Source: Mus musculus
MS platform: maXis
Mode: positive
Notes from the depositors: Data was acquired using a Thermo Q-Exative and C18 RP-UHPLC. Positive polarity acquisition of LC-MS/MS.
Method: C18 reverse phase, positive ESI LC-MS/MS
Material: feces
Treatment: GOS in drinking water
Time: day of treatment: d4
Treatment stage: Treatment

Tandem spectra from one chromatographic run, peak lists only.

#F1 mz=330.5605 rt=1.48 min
m/z 144.0419(92), 162.0551(999), 163.0573(93), 164.0696(65), 184.0070(59), 200.0026(117), 202.0171(174), 208.0612(182), 218.0117(91), 220.0293(138), 236.0238(114), 238.0390(165), 246.0067(201), 254.0338(75), 256.0511(86), 264.0166(339), 282.0282(398), 300.0395(89).

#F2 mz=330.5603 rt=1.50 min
m/z 144.0438(81), 162.0549(999), 163.0578(88), 184.0084(73), 200.0031(123), 202.0185(110), 208.0611(114), 218.0116(103), 220.0278(154), 236.0233(114), 238.0388(122), 246.0070(183), 254.0332(129), 256.0476(65), 264.0171(355), 282.0275(331), 283.0345(68), 300.0381(63).

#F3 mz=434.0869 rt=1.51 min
m/z 134.0579(33), 162.0547(549), 163.0579(72), 164.0693(38), 208.0604(285), 209.0642(65), 220.0245(33), 227.0879(63), 230.0425(999), 231.0454(46), 238.0374(30), 246.0078(148), 247.0085(28), 256.0522(29), 264.0170(200), 282.0301(269), 283.0307(38), 300.0380(84).

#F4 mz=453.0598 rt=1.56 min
m/z 162.0559(466), 163.0556(208), 202.0165(298), 208.0595(482), 209.0632(147), 230.0413(262), 244.0773(193), 246.0081(665), 247.0673(147), 253.0234(169), 254.0341(162), 256.0493(317), 264.0195(869), 265.0180(186), 273.0231(310), 282.0282(999), 300.0398(262), 365.0724(173).

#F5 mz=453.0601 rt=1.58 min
m/z 144.0450(132), 162.0531(327), 190.0501(125), 202.0170(195), 206.0159(175), 208.0597(178), 220.0295(254), 224.0211(119), 238.0409(177), 246.0074(483), 249.1520(158), 256.0476(255), 264.0156(666), 265.0184(119), 282.0276(999), 411.0856(153), 421.0348(158), 453.0571(134).

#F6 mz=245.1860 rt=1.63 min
m/z 86.0941(85), 116.0484(95), 134.0599(166), 144.0446(240), 162.0551(999), 163.0583(193), 164.0713(91), 184.0062(172), 192.0326(79), 200.0024(136), 202.0188(121), 206.0121(191), 208.0296(134), 210.0431(126), 218.0116(130), 220.0289(228), 224.0216(112), 238.0390(171).

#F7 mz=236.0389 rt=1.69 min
m/z 109.0001(494), 118.0536(447), 123.1202(421), 134.0510(405), 138.0905(368), 155.0089(563), 162.0536(988), 162.9973(400), 163.0608(368), 177.0649(363), 178.0503(494), 198.9324(668), 199.9262(363), 201.9269(715), 210.0397(379), 213.9367(405), 216.9413(999), 223.0187(363).

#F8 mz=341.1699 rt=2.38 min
m/z 84.0795(165), 108.0428(999), 116.0688(173), 122.0610(290), 126.0525(410), 129.1036(196), 136.0754(165), 138.0517(652), 166.0488(777), 170.1133(281), 177.0574(191), 195.0595(219), 198.0304(158), 210.1014(314), 226.0857(208), 251.1433(189), 297.1412(428), 341.1735(294).

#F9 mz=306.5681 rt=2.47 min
m/z 110.0687(143), 128.0485(154), 146.0593(999), 147.0648(192), 184.0070(295), 192.0650(198), 202.0171(252), 204.0297(83), 218.0101(88), 220.0284(314), 222.0456(113), 228.1594(85), 230.0129(287), 238.0376(360), 240.0540(85), 246.1650(105), 248.0240(372), 266.0334(488).

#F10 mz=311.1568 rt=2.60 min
m/z 96.0423(180), 120.0405(120), 130.0632(122), 136.0382(999), 137.0417(257), 159.0771(112), 176.0566(167), 186.0213(89), 219.0593(85), 222.0468(164), 223.1257(103), 223.1583(89), 234.9575(84), 251.0778(94), 258.9020(93), 272.1176(91), 277.0664(103), 311.1533(92).

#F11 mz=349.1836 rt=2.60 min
m/z 123.0805(169), 133.0975(213), 136.0754(481), 146.0575(309), 154.0625(191), 162.0529(207), 181.1002(337), 193.0976(166), 200.1343(189), 202.0710(267), 204.1731(277), 223.0949(193), 242.1884(183), 254.0428(173), 254.0818(191), 266.0275(213), 291.1332(249), 349.1844(999).

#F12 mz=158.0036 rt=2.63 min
m/z 81.8721(162), 89.0415(129), 96.0456(168), 108.0207(131), 108.0393(127), 115.9656(152), 116.0492(154), 117.0623(122), 128.0483(999), 129.0277(122), 129.0524(440), 133.0524(208), 133.9773(231), 134.0257(132), 143.0232(124), 144.0436(122), 145.0536(124), 146.0602(252).

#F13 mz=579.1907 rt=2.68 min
m/z 86.0948(115), 120.0775(137), 136.0756(109), 138.0541(128), 153.1065(112), 159.1168(95), 183.0641(98), 187.1075(152), 187.1471(93), 215.1331(106), 245.0790(91), 271.0234(103), 293.0144(999), 294.0188(243), 295.0099(114), 309.1655(201), 311.0222(93), 311.1463(144).

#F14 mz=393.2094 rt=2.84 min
m/z 110.0722(76), 120.0794(153), 129.1004(108), 131.0540(57), 133.0654(75), 136.0744(100), 145.0716(93), 147.0404(57), 153.0588(73), 159.0930(76), 177.0593(68), 181.0964(83), 185.1647(79), 195.0867(60), 201.0493(59), 240.0842(68), 248.1709(75), 393.2087(999).

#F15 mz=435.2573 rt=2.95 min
m/z 84.0431(365), 86.0948(327), 116.0726(254), 120.0814(318), 130.0623(262), 157.1057(289), 167.0813(280), 177.0807(280), 185.1647(530), 187.1127(251), 199.1067(999), 204.1313(543), 215.1396(389), 227.1025(334), 256.1249(311), 301.1494(300), 329.1464(289), 414.2406(314).

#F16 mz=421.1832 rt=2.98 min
m/z 110.0674(357), 120.0841(239), 132.0994(239), 150.0935(257), 159.0877(346), 187.1456(324), 197.0770(472), 198.0921(300), 202.0847(270), 203.0613(287), 213.0624(239), 227.1508(250), 228.0852(255), 249.1072(242), 257.1043(322), 325.1898(239), 403.1693(387), 421.1795(999).

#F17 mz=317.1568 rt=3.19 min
m/z 130.0827(91), 140.0697(149), 146.0602(102), 147.0259(101), 149.0577(91), 162.0563(127), 187.0882(107), 188.0712(145), 203.1047(97), 228.0710(101), 245.1366(999), 246.1391(175), 257.0896(92), 259.1518(148), 269.0301(93), 271.1061(194), 274.1561(158), 317.1557(855).

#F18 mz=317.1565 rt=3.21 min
m/z 91.0528(141), 107.0475(101), 116.0748(89), 117.0751(129), 120.0799(157), 121.0828(113), 131.0843(93), 137.0622(87), 158.1164(92), 159.0952(97), 188.0689(231), 202.0201(104), 202.0988(116), 245.1358(999), 259.1473(87), 265.1000(90), 274.1575(88), 317.1576(743).

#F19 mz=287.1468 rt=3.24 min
m/z 98.9784(138), 105.0666(135), 107.0517(129), 119.0841(154), 131.0860(157), 145.1033(289), 147.0478(193), 169.0979(137), 177.0532(141), 186.0946(159), 187.1211(166), 214.1002(145), 215.1264(999), 216.1293(137), 229.1043(161), 285.1296(167), 285.1659(145), 287.1482(857).

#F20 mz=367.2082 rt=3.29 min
m/z 107.0466(78), 110.0738(110), 120.0808(186), 153.0410(82), 155.9956(98), 157.0767(84), 159.1168(82), 179.0464(88), 187.1436(85), 192.0657(121), 207.1124(98), 209.1026(83), 210.0805(111), 225.1161(88), 243.1359(87), 261.0995(92), 285.1816(79), 367.2088(999).

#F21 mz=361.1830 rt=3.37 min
m/z 109.0634(37), 116.0679(46), 120.0796(94), 133.0289(41), 137.0560(40), 156.0983(45), 157.1027(39), 159.0883(40), 163.1090(48), 164.0741(48), 177.0584(40), 209.1333(37), 231.1191(69), 251.1540(47), 289.1625(999), 290.1660(191), 303.1812(105), 361.1835(538).

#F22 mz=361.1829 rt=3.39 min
m/z 105.0684(65), 107.0457(75), 110.0741(41), 116.0677(40), 120.0798(61), 130.0887(46), 137.0579(76), 141.0657(42), 147.0451(63), 155.0709(40), 157.0994(39), 187.1400(51), 214.1054(46), 289.1621(999), 290.1637(130), 291.1733(51), 296.0545(46), 361.1813(512).

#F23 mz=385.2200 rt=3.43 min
m/z 110.0700(220), 116.0689(253), 120.0806(266), 156.0801(196), 157.0985(208), 165.8319(193), 175.1137(217), 175.1480(170), 179.0748(141), 189.0896(164), 199.1120(148), 234.0594(146), 267.0937(148), 297.1135(139), 308.0732(157), 354.1736(143), 383.2038(244), 385.2196(999).

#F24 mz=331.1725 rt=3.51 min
m/z 86.0929(36), 107.0472(60), 109.1013(36), 120.0820(33), 146.0577(30), 156.0824(43), 165.0671(32), 165.0978(36), 208.0990(31), 219.0767(30), 233.1082(36), 247.0773(40), 259.0927(32), 259.1518(999), 260.1543(154), 265.0975(38), 272.0922(31), 331.1724(639).

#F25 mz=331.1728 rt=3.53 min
m/z 84.0805(22), 93.0704(34), 142.0649(24), 158.1213(29), 201.1097(25), 204.0899(31), 209.1301(29), 225.1023(22), 227.1402(31), 228.0429(27), 259.0273(31), 259.1513(999), 260.1534(120), 261.1570(34), 267.0695(22), 329.1374(24), 329.1949(27), 331.1718(618).

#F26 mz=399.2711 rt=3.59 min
m/z 110.0728(99), 120.0795(116), 121.0652(112), 130.0487(101), 133.0951(95), 143.0894(99), 152.0726(104), 153.0535(104), 197.1294(92), 225.0978(102), 225.1553(113), 250.1457(98), 257.0906(101), 310.1071(113), 355.0901(150), 373.0988(111), 397.2570(379), 399.2705(999).

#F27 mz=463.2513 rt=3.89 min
m/z 110.0703(44), 121.0673(25), 133.0304(49), 150.0585(32), 156.0760(27), 161.0951(28), 163.1105(27), 187.1453(26), 191.1179(28), 192.1012(25), 193.1138(36), 391.2295(999), 391.2992(25), 392.2320(176), 393.2348(32), 461.2563(36), 461.2958(95), 463.2508(770).

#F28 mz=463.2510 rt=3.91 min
m/z 95.0871(31), 104.0504(60), 116.0697(25), 120.0776(56), 133.0303(48), 137.0567(24), 139.1157(25), 145.1024(26), 150.0585(66), 156.0776(63), 157.1012(25), 162.0521(26), 192.1027(48), 391.2301(999), 392.2347(170), 450.1725(27), 461.2936(34), 463.2515(771).

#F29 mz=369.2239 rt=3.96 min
m/z 108.0765(165), 149.0923(245), 157.1038(176), 161.1037(195), 165.0905(178), 192.0984(242), 197.1311(198), 205.0662(170), 229.1316(194), 259.0396(200), 262.0612(274), 279.0642(239), 287.0321(173), 288.1572(167), 323.0902(215), 367.1686(511), 367.2100(772), 369.2241(999).

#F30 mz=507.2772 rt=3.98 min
m/z 86.0949(49), 111.0425(35), 147.0405(33), 151.0376(34), 183.1483(32), 235.1467(45), 267.1762(34), 351.1819(41), 351.2410(38), 369.1887(39), 377.2167(51), 425.2311(31), 427.2440(38), 435.2569(898), 436.2603(159), 437.2628(35), 505.3206(34), 507.2769(999).

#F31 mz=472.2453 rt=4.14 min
m/z 124.0750(51), 168.0658(117), 180.1021(999), 181.1053(127), 211.0656(61), 229.0728(130), 247.0846(136), 303.1673(67), 333.1726(70), 347.1586(197), 348.1622(66), 349.1689(56), 351.1821(180), 367.1834(53), 369.1951(118), 387.2061(53), 433.1552(92), 451.1681(148).

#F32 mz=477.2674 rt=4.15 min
m/z 180.1032(42), 187.1434(33), 211.0662(61), 229.0733(57), 247.0857(56), 333.1733(37), 347.2035(41), 351.1843(70), 352.1871(47), 369.1937(34), 370.1932(44), 405.2459(999), 405.2999(39), 406.2503(202), 407.2543(35), 433.1531(29), 475.2823(31), 477.2668(933).

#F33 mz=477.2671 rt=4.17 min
m/z 229.0748(28), 253.1082(36), 271.1231(38), 333.1711(37), 334.1743(60), 347.2043(32), 351.1825(110), 352.1920(48), 369.1917(50), 405.2462(999), 406.2493(213), 407.2538(30), 419.2645(27), 433.1588(33), 434.1660(26), 451.1651(34), 475.2779(28), 477.2666(942).

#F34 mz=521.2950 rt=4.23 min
m/z 93.0680(22), 95.0874(23), 116.0704(22), 117.0685(23), 135.1189(24), 185.0914(23), 200.0750(22), 243.0845(77), 378.1514(142), 391.2332(27), 449.2716(657), 450.2744(221), 451.2744(83), 456.3116(38), 501.2384(23), 519.2864(23), 519.3299(44), 521.2913(999).

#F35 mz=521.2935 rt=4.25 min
m/z 110.0723(26), 175.1075(24), 184.0687(30), 243.0855(54), 333.1847(26), 333.2294(25), 349.0136(24), 351.1753(24), 378.1542(99), 391.2293(40), 449.2715(761), 450.2773(149), 451.2786(41), 452.2777(25), 463.2891(24), 519.2709(33), 519.3190(50), 521.2938(999).

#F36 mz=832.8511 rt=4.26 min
m/z 86.0964(196), 113.0346(203), 116.0727(193), 142.0623(274), 159.0918(999), 171.1131(516), 199.1076(374), 203.0811(521), 215.1384(276), 256.0955(211), 262.0863(242), 405.1028(255), 422.2358(277), 441.2429(201), 507.2542(379), 525.2641(369), 623.1390(288), 638.3469(209).

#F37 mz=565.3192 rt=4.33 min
m/z 100.0750(43), 137.0607(89), 177.0532(62), 179.0708(58), 199.1799(53), 229.1524(84), 259.1086(74), 259.1641(69), 277.2160(62), 311.1753(73), 337.2657(48), 411.2209(99), 470.2843(376), 471.2916(79), 493.2973(501), 494.3016(106), 563.3533(194), 565.3187(999).

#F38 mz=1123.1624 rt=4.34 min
m/z 154.0771(200), 159.0888(999), 187.1425(217), 203.0813(410), 263.1387(217), 321.1084(198), 367.1179(219), 406.2076(217), 418.1597(245), 475.2918(210), 505.6065(189), 605.2918(240), 632.3055(200), 684.2629(259), 763.1774(207), 870.1537(266), 1040.9789(193), 1102.1499(186).

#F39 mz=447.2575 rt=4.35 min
m/z 109.1016(21), 134.0273(22), 136.0609(30), 211.1471(29), 241.1548(21), 287.1594(30), 317.1950(21), 351.1836(25), 375.2348(999), 376.2378(200), 377.2423(43), 412.2821(20), 445.2573(35), 447.2567(853).

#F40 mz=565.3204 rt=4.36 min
m/z 120.0791(115), 137.0588(534), 193.1229(117), 234.1542(118), 251.1512(131), 267.1643(119), 311.1729(129), 404.2175(119), 427.1181(147), 470.2870(514), 493.2977(391), 494.2997(215), 545.3130(130), 547.3564(139), 549.3512(175), 562.3311(136), 563.3529(999), 565.3206(950).

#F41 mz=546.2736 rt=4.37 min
m/z 105.0671(373), 110.0707(373), 156.0775(573), 201.1681(373), 209.1326(494), 225.1643(605), 236.1496(376), 243.1792(400), 277.2136(382), 293.2151(441), 319.2463(576), 337.2532(735), 351.1856(400), 412.2850(999), 464.3140(485), 543.2940(523), 543.3298(458), 544.2476(388).

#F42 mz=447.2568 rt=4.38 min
m/z 136.0611(23), 145.1006(20), 317.1922(27), 351.1829(25), 375.2352(999), 376.2389(187), 377.2427(30), 445.2566(29), 447.2569(729).

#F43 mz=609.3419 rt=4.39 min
m/z 124.0767(91), 180.1012(478), 181.1047(230), 283.1524(94), 301.1482(94), 303.1709(252), 304.1741(100), 317.1513(289), 345.1396(125), 467.2345(87), 492.1980(105), 537.3241(362), 538.3285(199), 539.3287(82), 564.2717(86), 589.2756(88), 607.2729(138), 609.3469(999).

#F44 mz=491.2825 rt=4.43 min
m/z 333.1750(24), 351.1839(39), 369.1958(63), 419.2613(976), 420.2639(223), 421.2675(33), 489.3081(37), 491.2823(999).

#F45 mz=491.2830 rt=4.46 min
m/z 213.1641(19), 217.0840(25), 229.0728(28), 255.0847(20), 258.1889(19), 330.2087(26), 333.1743(23), 351.1851(62), 352.1852(23), 361.2158(29), 369.1930(40), 419.2619(833), 420.2654(155), 421.2667(45), 433.2768(55), 447.2677(25), 489.3198(21), 491.2829(999).

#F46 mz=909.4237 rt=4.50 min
m/z 129.0997(66), 277.2196(58), 293.2195(51), 295.2241(59), 331.1102(52), 359.1576(52), 367.1753(55), 392.1741(51), 409.1161(53), 427.2848(52), 486.3004(76), 501.2385(52), 515.2885(56), 545.3201(59), 643.2630(88), 644.2693(106), 714.1462(52), 909.4227(999).

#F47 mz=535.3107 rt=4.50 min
m/z 180.1003(14), 255.1113(30), 326.2340(14), 344.2340(18), 405.2450(16), 411.2201(16), 419.2209(15), 429.2311(21), 447.2444(25), 463.2181(15), 463.2881(619), 464.2910(169), 465.2582(34), 465.2907(29), 517.3163(14), 532.3277(16), 533.3419(63), 535.3087(999).

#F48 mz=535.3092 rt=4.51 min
m/z 104.1084(18), 120.0810(20), 142.9383(21), 180.1014(17), 253.1628(18), 255.1117(15), 289.1555(15), 291.1923(17), 405.2474(17), 411.2170(19), 429.2276(22), 463.2876(694), 464.2904(173), 465.2575(36), 465.2914(48), 477.3055(26), 533.3437(62), 535.3089(999).

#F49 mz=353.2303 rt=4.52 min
m/z 84.0814(89), 93.0706(127), 113.0217(117), 119.0832(110), 121.0883(90), 133.1007(90), 139.1110(99), 145.0998(153), 157.1011(134), 161.1320(85), 171.1171(127), 183.1137(85), 184.1012(129), 185.0979(90), 262.1869(85), 294.2411(87), 323.1104(88), 353.2291(999).

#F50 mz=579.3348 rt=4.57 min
m/z 115.0841(17), 152.0557(21), 162.0605(19), 273.1459(17), 278.1931(22), 425.1771(25), 443.1826(35), 449.2654(27), 500.2798(17), 507.3131(420), 507.4075(16), 508.3167(100), 509.3228(37), 521.3348(22), 577.2092(16), 577.2888(20), 577.3362(61), 579.3352(999).

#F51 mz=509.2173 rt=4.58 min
m/z 124.9983(67), 130.0878(70), 143.0875(57), 183.0804(51), 184.0728(665), 185.0747(73), 211.0564(55), 337.2494(60), 411.2508(999), 412.2539(280), 413.2652(732), 414.2712(216), 429.2583(348), 430.2662(163), 431.2734(68), 492.3226(63), 507.2696(56), 509.2248(59).

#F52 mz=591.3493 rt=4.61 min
m/z 105.0692(25), 117.0699(32), 155.0864(21), 191.0864(35), 233.1328(187), 234.1367(35), 278.1913(999), 279.1938(194), 280.1964(23).

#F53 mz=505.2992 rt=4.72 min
m/z 159.1140(24), 199.1472(18), 355.2629(56), 356.2638(22), 375.2363(17), 433.2775(797), 434.2804(206), 435.2800(32), 503.3205(20), 505.2985(999).

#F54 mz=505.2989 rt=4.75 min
m/z 111.0041(16), 155.0661(17), 173.1326(18), 175.1157(18), 177.0546(20), 199.1438(16), 247.1673(26), 353.2091(22), 375.2242(26), 412.6582(16), 431.2828(17), 433.2776(704), 434.2789(149), 435.2855(43), 447.2469(19), 447.2960(21), 503.3228(21), 505.2987(999).

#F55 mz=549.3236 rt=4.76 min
m/z 121.1023(12), 125.0937(12), 161.1331(16), 233.1319(15), 278.1855(13), 293.2098(12), 355.2615(21), 361.2214(18), 381.3179(12), 477.3043(507), 478.3062(133), 479.3095(30), 507.2882(12), 529.3168(14), 534.3418(15), 547.3589(63), 547.4391(15), 549.3247(999).

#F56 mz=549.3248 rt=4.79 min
m/z 120.0787(14), 142.0551(14), 197.1255(13), 281.1793(13), 355.2609(15), 376.1937(13), 377.2307(17), 419.2593(23), 429.2462(13), 477.3045(465), 478.3084(122), 479.3091(54), 491.3196(21), 529.3105(19), 535.2726(14), 546.3129(23), 547.3602(120), 549.3250(999).

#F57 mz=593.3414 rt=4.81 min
m/z 142.9395(30), 161.0564(20), 299.1367(49), 303.1642(25), 323.1499(22), 343.1652(100), 344.1736(146), 345.1726(71), 346.1776(26), 466.2296(34), 467.2346(22), 468.2463(47), 521.3286(410), 522.3315(120), 523.3372(22), 590.2776(20), 591.3269(47), 593.3489(999).

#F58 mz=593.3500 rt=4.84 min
m/z 343.1657(68), 344.1736(87), 345.1751(55), 355.2627(122), 356.2650(26), 369.1939(36), 371.2115(60), 389.2198(61), 400.2004(24), 431.2758(42), 447.2412(44), 465.2504(25), 466.2306(60), 467.2347(26), 521.3292(281), 522.3315(105), 591.3140(40), 593.3497(999).

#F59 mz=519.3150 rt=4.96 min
m/z 310.1804(17), 331.2036(16), 447.2935(728), 448.2970(201), 449.2995(51), 517.3502(50), 519.3141(999).

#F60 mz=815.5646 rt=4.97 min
m/z 159.1163(120), 335.2398(155), 336.2388(97), 337.2501(176), 338.2603(117), 353.2479(668), 354.2503(108), 355.2624(999), 356.2666(272), 371.2578(548), 372.2618(156), 373.2730(853), 374.2782(223), 389.2686(232), 390.2737(142), 405.1731(145), 407.2763(140), 411.1980(116).
